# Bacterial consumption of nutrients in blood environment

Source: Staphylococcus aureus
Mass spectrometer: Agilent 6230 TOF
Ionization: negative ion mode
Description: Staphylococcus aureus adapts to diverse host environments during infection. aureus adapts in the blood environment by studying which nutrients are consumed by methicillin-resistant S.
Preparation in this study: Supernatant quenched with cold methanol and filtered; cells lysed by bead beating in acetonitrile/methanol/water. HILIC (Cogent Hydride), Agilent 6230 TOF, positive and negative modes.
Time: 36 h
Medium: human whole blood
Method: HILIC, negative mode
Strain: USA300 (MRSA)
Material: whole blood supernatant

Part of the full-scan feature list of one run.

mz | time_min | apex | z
246.042 | 0.92 | 4.0e4 | -
132.951 | 0.93 | 6.3e5 | -
161.984 | 0.93 | 2.7e5 | -
160.840 | 0.93 | 1.6e5 | -
162.837 | 0.93 | 1.5e5 | -
164.834 | 0.93 | 5.1e4 | -
133.951 | 0.93 | 3.8e4 | -
675.412 | 0.95 | 3.6e5 | 1
673.400 | 0.95 | 2.4e5 | 1
527.266 | 0.95 | 1.9e5 | 1
529.277 | 0.95 | 1.5e5 | 1
655.389 | 0.95 | 1.2e5 | 1
525.257 | 0.95 | 1.1e5 | 1
671.388 | 0.95 | 9.5e4 | 1
529.357 | 0.95 | 9.0e4 | -
657.398 | 0.95 | 9.0e4 | 1
238.885 | 0.95 | 8.2e4 | -
647.387 | 0.95 | 6.9e4 | -
423.328 | 0.95 | 6.6e4 | -
649.394 | 0.95 | 6.4e4 | 1
603.349 | 0.95 | 6.2e4 | 1
611.447 | 0.95 | 6.0e4 | -
194.934 | 0.95 | 5.3e4 | -
583.323 | 0.95 | 4.0e4 | -
78.918 | 0.97 | 2.2e6 | -
80.916 | 0.97 | 2.2e6 | -
595.492 | 0.97 | 7.6e5 | 1
593.476 | 0.97 | 6.9e5 | 1
126.921 | 0.97 | 6.6e5 | -
124.923 | 0.97 | 6.5e5 | -
539.429 | 0.97 | 5.0e5 | 1
537.413 | 0.97 | 3.8e5 | 1
465.355 | 0.97 | 2.9e5 | 1
591.459 | 0.97 | 2.6e5 | 1
447.344 | 0.97 | 2.6e5 | 1
463.341 | 0.97 | 2.4e5 | 1
619.352 | 0.97 | 2.4e5 | 1
445.330 | 0.97 | 2.3e5 | 1
467.370 | 0.97 | 2.1e5 | 1
270.046 | 0.97 | 1.9e5 | 1
567.459 | 0.97 | 1.7e5 | 1
511.394 | 0.97 | 1.7e5 | 1
573.445 | 0.97 | 1.7e5 | 1
545.280 | 0.97 | 1.7e5 | 1
547.294 | 0.97 | 1.7e5 | 1
493.383 | 0.97 | 1.5e5 | 1
491.365 | 0.97 | 1.4e5 | -
577.477 | 0.97 | 1.3e5 | -
617.340 | 0.97 | 1.2e5 | 1
503.342 | 0.97 | 1.2e5 | -
461.334 | 0.97 | 1.1e5 | -
489.348 | 0.97 | 1.0e5 | 1
543.272 | 0.97 | 1.0e5 | 1
437.328 | 0.97 | 1.0e5 | -
573.308 | 0.97 | 9.9e4 | -
631.450 | 0.97 | 9.3e4 | 1
601.341 | 0.97 | 9.2e4 | -
565.440 | 0.97 | 8.8e4 | 1
531.286 | 0.97 | 8.3e4 | 1
571.300 | 0.97 | 8.3e4 | -
425.353 | 0.97 | 8.1e4 | -
589.445 | 0.97 | 7.8e4 | 1
533.380 | 0.97 | 7.7e4 | -
563.291 | 0.97 | 7.7e4 | -
591.321 | 0.97 | 7.6e4 | -
531.372 | 0.97 | 7.6e4 | -
569.470 | 0.97 | 6.8e4 | -
547.426 | 0.97 | 6.7e4 | -
236.888 | 0.97 | 6.7e4 | -
427.256 | 0.97 | 6.4e4 | -
565.300 | 0.97 | 6.1e4 | -
545.412 | 0.97 | 5.7e4 | 1
471.207 | 0.97 | 5.7e4 | -
473.211 | 0.97 | 5.4e4 | -
589.312 | 0.97 | 5.2e4 | -
563.427 | 0.97 | 5.2e4 | -
555.293 | 0.97 | 5.1e4 | -
241.979 | 0.97 | 5.1e4 | -
637.384 | 0.97 | 5.0e4 | 1
659.410 | 0.97 | 4.8e4 | 1
459.324 | 0.97 | 4.8e4 | -
633.429 | 0.97 | 4.1e4 | -
450.358 | 0.97 | 4.1e4 | -
651.414 | 0.97 | 3.9e4 | -
319.226 | 0.98 | 1.0e6 | 1
399.153 | 0.98 | 7.5e5 | 1
311.168 | 0.98 | 5.3e5 | 1
325.183 | 0.98 | 4.3e5 | 1
299.257 | 0.98 | 2.1e5 | -
254.979 | 0.98 | 2.1e5 | -
297.152 | 0.98 | 2.0e5 | 1
339.202 | 0.98 | 1.8e5 | 1
254.068 | 0.98 | 1.7e5 | -
425.161 | 0.98 | 1.5e5 | -
535.397 | 0.98 | 1.2e5 | -
427.176 | 0.98 | 1.2e5 | -
439.341 | 0.98 | 1.0e5 | -
300.037 | 0.98 | 9.5e4 | -
549.445 | 0.98 | 8.7e4 | 1
429.181 | 0.98 | 6.7e4 | -
561.285 | 0.98 | 5.4e4 | -
138.970 | 0.98 | 4.4e4 | -
569.287 | 0.98 | 4.3e4 | -
252.883 | 0.98 | 4.3e4 | -
277.143 | 1.00 | 2.1e6 | 1
302.012 | 1.00 | 1.9e6 | 1
355.203 | 1.00 | 1.6e6 | 1
335.233 | 1.00 | 4.3e5 | 1
307.201 | 1.00 | 1.7e5 | -
271.226 | 1.00 | 1.5e5 | -
383.231 | 1.00 | 1.5e5 | -
333.211 | 1.00 | 1.1e5 | -
309.198 | 1.00 | 8.5e4 | -
377.171 | 1.00 | 7.7e4 | -
155.008 | 1.00 | 4.0e4 | -
173.007 | 1.02 | 1.2e7 | 1
129.018 | 1.02 | 8.9e5 | 1
329.152 | 1.02 | 4.6e5 | -
85.029 | 1.02 | 4.4e5 | 1
202.050 | 1.02 | 3.7e5 | -
379.199 | 1.02 | 1.9e5 | 1
507.225 | 1.02 | 1.8e5 | -
381.210 | 1.02 | 1.6e5 | 1
111.007 | 1.02 | 1.2e5 | -
232.007 | 1.02 | 1.1e5 | -
285.126 | 1.02 | 9.6e4 | -
210.930 | 1.02 | 8.4e4 | -
258.020 | 1.02 | 5.6e4 | -
192.938 | 1.02 | 5.5e4 | -
212.926 | 1.02 | 4.0e4 | -
258.096 | 1.03 | 1.5e5 | -
237.984 | 1.03 | 1.4e5 | -
369.184 | 1.03 | 1.3e5 | -
417.234 | 1.03 | 8.1e4 | -
135.969 | 1.03 | 7.8e4 | -
415.221 | 1.03 | 7.3e4 | -
179.034 | 1.03 | 7.2e4 | -
163.039 | 1.03 | 6.9e4 | -
413.132 | 1.03 | 5.9e4 | -
157.049 | 1.05 | 3.2e5 | 1
240.041 | 1.05 | 2.4e5 | -
204.064 | 1.05 | 1.6e5 | -
244.080 | 1.05 | 1.5e5 | -
218.042 | 1.05 | 1.1e5 | -
431.144 | 1.05 | 7.7e4 | -
178.814 | 1.05 | 4.6e4 | -
165.052 | 1.07 | 6.1e5 | 1
201.031 | 1.07 | 5.1e5 | -
217.026 | 1.07 | 2.6e5 | -
387.193 | 1.07 | 1.6e5 | 1
262.038 | 1.07 | 1.3e5 | -
385.222 | 1.07 | 9.8e4 | 1
189.073 | 1.07 | 9.1e4 | -
263.038 | 1.07 | 8.0e4 | -
395.048 | 1.07 | 7.9e4 | -
397.045 | 1.07 | 7.3e4 | -
134.863 | 1.07 | 4.7e4 | -
175.060 | 1.08 | 1.1e6 | -
131.069 | 1.08 | 5.3e5 | 1
315.118 | 1.08 | 4.0e5 | 1
181.049 | 1.08 | 3.5e5 | -
457.235 | 1.08 | 2.1e5 | 1
169.043 | 1.08 | 1.9e5 | 1
229.052 | 1.08 | 7.0e4 | -
180.023 | 1.08 | 6.3e4 | -
435.248 | 1.08 | 4.3e4 | -
405.203 | 1.08 | 4.2e4 | -
159.028 | 1.08 | 4.1e4 | -
205.034 | 1.10 | 6.6e5 | 1
117.054 | 1.10 | 6.4e5 | 1
153.031 | 1.10 | 4.9e5 | 1
103.003 | 1.10 | 4.6e5 | -
185.003 | 1.10 | 2.1e5 | -
131.033 | 1.10 | 1.3e5 | -
59.014 | 1.10 | 9.3e4 | -
117.017 | 1.10 | 8.1e4 | -
503.134 | 1.10 | 7.3e4 | -
215.037 | 1.10 | 6.8e4 | -
207.026 | 1.10 | 3.9e4 | -
191.018 | 1.12 | 5.5e6 | 1
379.033 | 1.12 | 2.9e5 | -
320.062 | 1.12 | 1.2e5 | -
188.998 | 1.12 | 1.2e5 | -
405.029 | 1.12 | 1.2e5 | -
1108.012 | 1.12 | 4.3e4 | -
206.076 | 1.12 | 3.9e4 | -
147.028 | 1.13 | 5.5e5 | 1
161.044 | 1.13 | 2.5e5 | -
188.009 | 1.13 | 1.5e5 | -
71.013 | 1.13 | 1.4e5 | -
416.131 | 1.13 | 1.0e5 | -
264.053 | 1.13 | 9.5e4 | -
106.989 | 1.13 | 9.1e4 | -
448.305 | 1.13 | 7.7e4 | 1
484.281 | 1.13 | 6.2e4 | -
347.144 | 1.13 | 6.0e4 | -
200.096 | 1.15 | 3.1e5 | -
89.023 | 1.15 | 1.7e5 | -
216.083 | 1.15 | 1.1e5 | -
92.927 | 1.15 | 8.7e4 | -
